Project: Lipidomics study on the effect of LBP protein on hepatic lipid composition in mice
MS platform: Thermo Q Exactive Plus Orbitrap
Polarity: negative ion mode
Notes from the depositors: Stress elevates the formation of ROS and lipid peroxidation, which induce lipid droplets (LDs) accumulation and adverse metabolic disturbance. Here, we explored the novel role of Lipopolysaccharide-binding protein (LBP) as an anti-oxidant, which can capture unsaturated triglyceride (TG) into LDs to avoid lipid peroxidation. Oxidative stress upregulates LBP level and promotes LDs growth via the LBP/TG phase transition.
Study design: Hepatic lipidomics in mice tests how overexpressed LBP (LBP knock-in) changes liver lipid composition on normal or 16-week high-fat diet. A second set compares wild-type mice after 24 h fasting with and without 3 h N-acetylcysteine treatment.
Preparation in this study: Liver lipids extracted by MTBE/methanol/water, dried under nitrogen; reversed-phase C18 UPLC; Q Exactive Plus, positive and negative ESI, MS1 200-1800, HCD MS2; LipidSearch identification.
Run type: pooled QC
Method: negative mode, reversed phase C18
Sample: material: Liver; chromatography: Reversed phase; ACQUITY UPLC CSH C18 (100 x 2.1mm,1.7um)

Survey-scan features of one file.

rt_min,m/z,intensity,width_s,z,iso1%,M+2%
3.11,559.342,2.3e5,8,-,-,-
3.11,481.113,2.3e5,17,-,-,-
3.11,398.140,2.2e5,13,-,-,-
3.11,494.161,2.2e5,9,-,-,-
3.11,349.238,2.2e5,9,-,-,-
3.11,722.464,1.7e5,6,-,-,-
3.11,455.192,1.3e5,19,-,-,-
3.11,679.260,1.3e5,14,-,-,-
3.11,428.272,1.1e5,12,-,-,-
3.11,216.007,7.8e4,25,-,-,-
3.13,692.552,1.4e6,17,-,-,-
3.13,351.254,6.7e5,13,1,27,-
3.13,684.272,4.4e5,16,1,32,-
3.13,792.447,3.1e5,9,1,59,-
3.13,734.524,2.6e5,8,-,-,-
3.13,371.220,2.6e5,10,-,-,-
3.13,461.294,2.4e5,8,-,-,-
3.13,709.398,2.2e5,10,-,-,-
3.13,422.132,1.9e5,10,-,-,-
3.13,446.270,1.9e5,11,-,-,-
3.13,433.191,1.6e5,9,-,-,-
3.13,471.145,1.6e5,8,-,-,-
3.13,752.259,1.5e5,16,-,-,-
3.13,558.154,1.5e5,10,-,-,-
3.13,552.368,1.5e5,12,-,-,-
3.13,375.275,1.5e5,10,-,-,-
3.13,453.159,1.4e5,9,-,-,-
3.13,704.397,1.4e5,8,-,-,-
3.13,417.213,1.3e5,8,-,-,-
3.13,439.209,1.1e5,14,-,-,-
3.13,515.190,1.1e5,8,-,-,-
3.15,479.113,1.6e5,9,-,-,-
3.15,438.127,1.1e5,9,-,-,-
3.15,393.259,1.1e5,10,-,-,-
3.15,512.349,1.1e5,10,-,-,-
3.17,732.407,6.5e5,7,1,49,-
3.17,778.527,1.1e5,12,-,-,-
3.19,750.474,3.4e5,9,1,54,-
3.19,474.171,2.0e5,7,-,-,-
3.19,427.178,1.4e5,7,-,-,-
3.22,682.390,9.2e5,7,1,43,15
3.22,453.303,6.6e5,9,1,28,-
3.22,516.182,4.5e5,8,1,36,-
3.22,544.338,2.6e5,16,-,-,-
3.22,452.305,1.5e5,5,-,-,-
3.22,633.489,1.5e5,12,-,-,-
3.22,776.489,1.5e5,5,-,-,-
3.22,818.462,1.5e5,9,-,-,-
3.22,481.207,1.3e5,9,-,-,-
3.22,819.465,1.3e5,8,-,-,-
3.22,1462.120,9.0e4,7,-,-,-
3.24,718.568,1.2e6,10,-,-,-
3.24,786.556,3.2e5,10,-,-,-
3.24,760.540,2.8e5,17,-,-,-
3.24,709.410,2.6e5,5,-,-,-
3.24,666.397,2.3e5,7,-,-,-
3.24,618.378,1.2e5,21,-,-,-
3.24,634.374,1.1e5,13,-,-,-
3.24,437.290,1.1e5,17,-,-,-
3.24,858.477,1.1e5,22,-,-,-
3.24,1436.103,1.1e5,9,-,-,-
3.24,279.039,9.6e4,33,-,-,-
3.24,215.032,8.7e4,25,-,-,-
3.24,842.482,8.0e4,18,-,-,-
3.24,451.283,7.9e4,13,-,-,-
3.26,761.537,1.3e6,17,1,40,12
3.26,390.870,6.8e5,13,1,24,-
3.26,435.289,5.2e5,10,-,-,-
3.26,325.184,4.5e5,12,1,21,-
3.26,438.305,4.3e5,10,1,38,-
3.26,612.330,4.3e5,30,1,37,-
3.26,585.360,4.0e5,9,-,-,-
3.26,255.233,3.6e5,16,1,24,-
3.26,311.168,3.3e5,13,-,-,-
3.26,377.273,2.6e5,14,-,-,-
3.26,386.237,2.5e5,16,-,-,-
3.26,511.346,2.5e5,16,-,-,-
3.26,285.243,2.4e5,13,1,30,-
3.26,475.289,2.4e5,10,-,-,-
3.26,447.146,2.3e5,18,-,-,-
3.26,396.312,2.0e5,14,-,-,-
3.26,233.930,1.9e5,16,-,-,-
3.26,606.378,1.7e5,9,-,-,-
3.26,312.254,1.7e5,13,-,-,-
3.26,499.309,1.6e5,12,-,-,-
3.26,890.542,1.6e5,13,-,-,-
3.26,659.504,1.5e5,9,-,-,-
3.26,414.127,1.5e5,21,-,-,-
3.26,267.144,1.4e5,14,-,-,-
3.26,405.266,1.4e5,6,-,-,-
3.26,323.259,1.2e5,26,-,-,-
3.26,608.319,1.2e5,25,-,-,-
3.26,511.304,1.2e5,25,-,-,-
3.26,592.363,1.2e5,9,-,-,-
3.26,622.372,1.2e5,9,-,-,-
3.26,812.507,1.2e5,28,-,-,-
3.26,449.310,1.1e5,20,-,-,-
3.26,471.254,1.1e5,9,-,-,-
3.26,630.379,9.3e4,12,-,-,-
3.26,732.445,8.8e4,9,-,-,-
3.26,368.280,8.7e4,9,-,-,-
3.26,512.269,8.6e4,21,-,-,-
3.26,834.492,8.5e4,12,-,-,-
3.26,852.505,8.1e4,8,-,-,-
3.28,362.875,1.5e6,12,1,24,-
3.28,500.278,1.3e6,14,1,32,-
3.28,377.164,1.0e6,16,1,21,-
3.28,425.158,7.6e5,20,1,18,-
3.28,437.306,7.1e5,10,-,-,-
3.28,660.396,6.2e5,16,-,-,-
3.28,554.383,5.8e5,12,1,40,-
3.28,208.064,5.1e5,14,-,-,-
3.28,299.919,4.4e5,13,-,-,-
3.28,826.488,3.7e5,14,-,-,-
3.28,656.397,3.5e5,14,1,28,-
3.28,514.284,3.5e5,29,1,35,-
3.28,235.926,3.4e5,17,-,-,-
3.28,249.978,3.3e5,14,-,-,-
3.28,975.643,3.0e5,8,1,45,-
3.28,455.282,2.9e5,13,1,25,-
3.28,304.914,2.9e5,26,-,-,-
3.28,509.329,2.7e5,10,-,-,-
3.28,309.174,2.6e5,16,-,-,-
3.28,568.268,2.5e5,13,1,26,-
3.28,1017.690,2.4e5,10,1,51,-
3.28,505.336,2.3e5,10,-,-,-
3.28,560.477,2.0e5,8,-,-,-
3.28,236.105,1.9e5,32,-,-,-
3.28,650.366,1.9e5,10,-,-,-
3.28,810.493,1.9e5,18,1,56,-
3.28,311.223,1.9e5,20,-,-,-
3.28,455.113,1.8e5,18,-,-,-
3.28,483.273,1.7e5,9,-,-,-
3.28,289.068,1.7e5,17,-,-,-
3.28,567.350,1.6e5,29,-,-,-
3.28,360.881,1.6e5,9,-,-,-
3.28,612.353,1.6e5,10,-,-,-
3.28,319.228,1.6e5,23,-,-,-
3.28,589.335,1.4e5,14,-,-,-
3.28,296.231,1.2e5,27,-,-,-
3.28,341.270,1.1e5,27,-,-,-
3.28,362.237,1.1e5,14,-,-,-
3.28,598.112,1.1e5,5,-,-,-
3.28,311.202,1.1e5,21,-,-,-
3.28,503.320,1.1e5,12,-,-,-
3.28,539.352,1.0e5,6,-,-,-
3.28,681.491,1.0e5,6,-,-,-
3.28,297.153,1.0e5,12,-,-,-
3.28,462.880,1.0e5,17,-,-,-
3.28,714.417,1.0e5,18,1,71,-
3.28,349.275,1.0e5,6,-,-,-
3.28,344.864,9.9e4,12,-,-,-
3.28,554.347,9.7e4,10,-,-,-
3.28,520.177,9.3e4,10,-,-,-
3.28,830.521,9.2e4,12,-,-,-
3.28,809.480,9.1e4,21,-,-,-
3.28,532.341,7.8e4,8,-,-,-
3.28,711.452,7.7e4,20,-,-,-
3.28,718.353,7.7e4,6,-,-,-
3.30,206.972,7.3e5,13,-,-,-
3.30,243.062,7.2e5,27,-,-,-
3.30,446.328,6.9e5,10,1,37,-
3.30,232.931,5.8e5,16,1,25,-
3.30,395.153,2.9e5,20,-,-,-
3.30,945.633,2.8e5,9,1,66,-
3.30,544.268,2.4e5,12,1,35,-
3.30,454.285,2.2e5,13,-,-,-
3.30,597.110,1.7e5,10,-,-,-
3.30,689.518,1.6e5,12,1,56,-
3.30,489.305,1.5e5,12,-,-,-
3.30,522.356,1.4e5,9,-,-,-
3.30,520.266,1.4e5,16,-,-,-
3.30,353.200,1.2e5,16,-,-,-
3.30,509.288,1.2e5,13,-,-,-
3.30,402.885,1.1e5,14,-,-,-
3.30,236.096,1.0e5,10,-,-,-
3.30,315.254,9.3e4,22,-,-,-
3.30,540.355,8.6e4,14,-,-,-
3.30,498.290,8.4e4,10,-,-,-
3.30,338.197,8.0e4,28,-,-,-
3.32,384.312,8.5e5,10,1,22,-
3.32,339.200,4.1e5,12,1,21,-
3.32,325.238,4.0e5,13,1,19,-
3.32,565.360,3.0e5,12,-,-,-
3.32,316.948,2.5e5,25,-,-,-
3.32,440.889,2.3e5,23,-,-,-
3.32,436.320,2.2e5,10,-,-,-
3.32,776.516,2.0e5,9,1,63,-
3.32,624.389,1.9e5,10,-,-,-
3.32,226.966,1.8e5,12,-,-,-
3.32,480.182,1.6e5,17,-,-,-
3.32,531.277,1.4e5,13,-,-,-
3.32,388.253,1.4e5,16,-,-,-
3.32,382.162,1.2e5,18,-,-,-
3.32,396.244,1.2e5,12,-,-,-
3.32,388.875,1.1e5,14,-,-,-
3.32,221.024,1.0e5,10,-,-,-
3.32,530.867,1.0e5,17,-,-,-
3.32,437.268,9.0e4,9,-,-,-
3.32,383.280,8.2e4,8,-,-,-
3.32,343.228,8.0e4,17,-,-,-
3.32,452.338,7.9e4,12,-,-,-
3.35,368.263,7.6e5,12,1,37,-
3.35,532.302,5.0e5,12,1,26,-
3.35,229.937,3.7e5,14,-,-,-
3.35,248.961,2.3e5,32,-,-,-
3.35,514.893,2.0e5,34,-,-,-
3.35,752.451,1.8e5,10,1,36,-
3.35,422.288,1.8e5,12,-,-,-
3.35,418.333,1.7e5,8,-,-,-
3.35,442.333,1.7e5,8,-,-,-
3.35,862.509,1.7e5,17,1,64,-
3.35,663.503,1.6e5,12,-,-,-
3.35,470.160,1.6e5,10,-,-,-
3.35,293.212,1.5e5,18,-,-,-
3.35,808.478,1.5e5,16,-,-,-
3.35,451.115,1.5e5,14,-,-,-
3.35,371.241,1.4e5,13,-,-,-
3.35,410.236,1.3e5,16,-,-,-
3.35,461.201,1.3e5,9,-,-,-
3.35,430.333,1.2e5,8,-,-,-
3.35,221.903,8.4e4,8,-,-,-
3.35,959.652,8.4e4,6,-,-,-
3.37,381.166,5.3e5,17,-,-,-
3.37,631.476,5.0e5,10,1,38,-
3.37,378.918,4.1e5,34,-,-,-
3.37,473.307,3.3e5,16,1,43,-
3.37,446.906,3.0e5,31,-,-,-
3.37,372.255,1.9e5,9,-,-,-
3.37,661.397,1.8e5,16,-,-,-
3.37,828.502,1.6e5,14,-,-,-
3.37,600.290,1.5e5,10,-,-,-
3.37,630.479,1.5e5,9,-,-,-
3.37,394.892,1.3e5,33,-,-,-
3.37,660.426,1.3e5,10,1,61,-
3.37,396.891,1.2e5,16,3,50,-
3.37,362.941,1.2e5,20,-,-,-
3.37,438.208,1.1e5,18,-,-,-
3.37,459.116,1.1e5,21,-,-,-
3.37,441.208,1.1e5,10,-,-,-
3.37,520.910,9.5e4,12,-,-,-
3.37,576.864,9.3e4,12,-,-,-
3.37,886.509,8.6e4,21,-,-,-
3.37,683.437,7.8e4,13,-,-,-
3.39,408.161,4.5e5,18,1,28,-
3.39,266.151,4.0e5,16,-,-,-
3.39,490.330,4.0e5,9,-,-,-
3.39,242.943,3.7e5,38,-,-,-
3.39,310.931,3.0e5,37,-,-,-
3.39,422.270,2.6e5,9,1,26,-
3.39,865.711,2.3e5,9,1,52,-
3.39,534.154,2.3e5,16,-,-,-
3.39,457.113,2.0e5,18,-,-,-
3.39,454.113,1.9e5,9,-,-,-
3.39,384.935,1.7e5,27,-,-,-
3.39,256.955,1.6e5,18,-,-,-
3.39,395.221,1.4e5,26,-,-,-
3.39,347.221,1.4e5,12,-,-,-
3.39,508.876,1.4e5,18,-,-,-
3.39,452.923,1.4e5,29,-,-,-
3.39,422.162,1.3e5,20,-,-,-
3.39,640.402,1.3e5,12,-,-,-
3.39,827.492,1.3e5,24,-,-,-
3.39,491.190,1.2e5,17,-,-,-
3.39,372.902,1.1e5,27,-,-,-
3.39,456.114,1.1e5,17,-,-,-
3.39,485.311,1.0e5,14,-,-,-
3.39,668.279,9.4e4,14,-,-,-
3.39,244.065,9.1e4,24,-,-,-
3.39,288.936,8.9e4,18,-,-,-
3.39,359.153,8.6e4,13,-,-,-
3.39,387.114,7.7e4,28,-,-,-
3.41,398.132,1.3e6,16,1,28,34
3.41,470.289,8.3e5,9,1,30,-
3.41,562.313,2.3e5,21,1,35,-
3.41,400.289,1.5e5,12,-,-,-
3.41,582.881,1.1e5,23,-,-,-
3.41,379.187,1.0e5,11,-,-,-
3.41,294.953,9.8e4,21,-,-,-
3.41,630.301,8.7e4,20,-,-,-
3.41,449.293,8.3e4,5,-,-,-
3.41,378.151,8.2e4,11,-,-,-
3.43,340.286,8.3e5,12,1,22,-
3.43,466.331,6.5e5,11,1,33,-
3.43,478.332,2.5e5,9,1,33,-
3.43,734.503,1.7e5,11,-,-,-
3.43,367.247,1.0e5,11,-,-,-
3.43,453.113,8.1e4,17,-,-,-
3.45,449.270,1.9e5,13,1,43,-
3.45,760.478,1.0e5,11,1,41,-
3.48,706.389,1.0e5,15,-,-,-
3.50,515.352,8.1e5,11,1,34,-
3.50,551.329,6.5e5,10,1,33,36
3.50,341.142,2.8e5,10,-,-,-
3.50,381.265,1.1e5,10,-,-,-
3.50,448.304,1.1e5,10,-,-,-
3.50,483.333,1.1e5,10,-,-,-
3.52,708.407,8.3e5,7,1,51,20
3.52,692.412,3.2e5,8,1,56,-
3.52,722.462,1.1e5,16,1,58,-
3.52,667.442,9.4e4,22,-,-,-
3.55,758.423,4.1e5,7,1,50,-
3.55,397.236,3.5e5,11,1,27,-
3.55,675.336,2.7e5,11,1,52,16
3.55,516.182,2.3e5,10,1,29,-
3.55,448.147,1.6e5,10,1,29,25
3.55,573.359,1.5e5,11,1,35,-
3.55,427.179,1.4e5,12,1,29,-
3.55,553.459,1.3e5,11,1,40,-
3.55,659.505,1.3e5,8,-,-,-
3.55,742.428,1.2e5,8,1,66,91
3.55,445.168,1.0e5,12,1,29,-
3.55,458.177,9.2e4,11,-,-,-
3.57,474.171,3.0e5,10,1,36,-
3.57,277.123,2.9e5,18,-,-,-
3.57,325.275,2.5e5,11,1,18,-
3.57,784.438,1.1e5,10,1,77,-
3.59,455.190,4.4e5,13,1,39,9
3.59,496.304,2.1e5,11,1,32,-
3.61,541.368,6.5e5,11,1,34,-
3.61,355.264,3.9e5,11,1,25,-
3.61,491.321,1.2e5,23,1,39,-
3.61,718.428,1.1e5,10,1,74,-
3.64,577.345,7.6e5,11,1,45,39
3.64,734.423,3.4e5,11,1,70,21
3.64,604.364,2.8e5,10,1,43,-
3.64,481.332,2.0e5,10,1,27,-
3.66,398.270,6.8e5,10,1,25,-
3.66,403.179,1.4e5,13,1,20,-
3.66,668.412,1.3e5,18,1,61,28
3.66,655.362,1.3e5,11,1,33,-
3.66,694.428,1.2e5,11,1,62,-
3.66,492.182,1.2e5,11,1,38,-
3.66,412.156,1.2e5,17,1,35,-
3.66,760.435,1.2e5,14,1,48,-
3.66,503.127,9.2e4,28,-,-,-
3.68,701.351,6.6e5,12,1,52,17
3.68,450.171,5.8e5,15,1,25,5
3.68,305.248,5.3e5,13,1,21,-
3.68,367.158,5.0e5,14,1,26,-
3.68,684.407,4.6e5,12,1,44,15
3.68,710.422,3.6e5,10,1,56,21
3.68,760.519,2.3e5,11,1,44,-
3.68,434.176,1.1e5,17,1,34,-
3.68,428.161,9.9e4,33,-,-,-
3.68,599.374,9.8e4,8,1,46,-
3.68,672.407,8.3e4,8,1,60,29
3.68,732.406,8.1e4,21,1,66,-
3.71,447.312,1.4e5,14,1,30,-
3.71,436.304,1.2e5,8,-,-,-
3.71,421.169,1.1e5,11,-,-,-
3.73,362.283,7.9e4,11,-,-,-
3.80,669.267,1.9e5,12,-,-,-
3.80,953.599,1.5e5,8,1,65,26
3.80,523.263,1.5e5,12,-,-,-
3.80,663.251,1.2e5,12,1,33,-
3.80,931.617,9.3e4,8,1,68,44
3.80,549.266,8.6e4,11,-,-,-
3.80,499.365,7.5e4,15,-,-,-
3.82,550.283,4.0e5,12,1,30,-
3.82,601.280,3.7e5,12,1,32,7
3.82,595.263,1.5e5,12,1,35,-
3.82,731.237,9.4e4,11,1,37,-
3.82,737.255,8.7e4,12,1,43,-
3.82,521.327,8.7e4,13,-,-,-
3.82,472.156,7.7e4,15,-,-,-
3.84,354.301,3.6e5,11,1,24,-
3.84,448.156,1.0e5,17,1,43,-
3.87,727.367,1.6e5,11,1,44,18
3.87,603.361,9.6e4,11,-,-,-
3.89,403.264,5.2e5,12,1,30,6
3.89,613.390,1.0e5,14,1,44,-
3.92,859.537,1.1e5,14,1,66,-
3.94,596.394,5.6e5,13,1,30,10
3.94,393.174,9.7e4,10,1,30,-
3.96,394.333,9.6e5,18,1,27,4
3.96,739.367,1.6e5,10,1,67,-
3.96,327.254,1.3e5,19,1,21,-
3.96,655.160,8.0e4,8,1,49,44
3.98,405.174,1.5e6,10,1,29,-
3.98,305.248,6.3e5,14,1,19,-
3.98,710.422,2.4e5,10,1,59,25
3.98,625.390,1.2e5,17,1,49,-
4.01,736.438,2.4e5,8,1,63,24
4.01,622.410,1.2e5,14,1,33,-
4.03,720.443,8.6e4,8,1,61,-
4.06,762.454,6.7e5,7,1,62,21
4.06,476.187,6.4e5,7,1,37,6
4.06,429.195,2.1e5,8,1,28,-
4.06,447.184,1.8e5,7,1,30,-
4.06,460.193,1.3e5,10,1,37,-
4.08,746.459,1.9e5,7,1,51,21
4.10,686.422,7.6e5,6,1,56,16
4.10,722.504,7.5e5,15,1,49,14
4.10,437.304,3.8e5,8,1,27,33
4.10,670.428,3.2e5,7,1,46,-
4.10,518.198,2.9e5,11,1,28,-
4.10,634.391,1.7e5,4,1,50,-
4.10,663.536,1.1e5,7,-,-,-
4.13,447.333,8.8e5,10,1,29,5
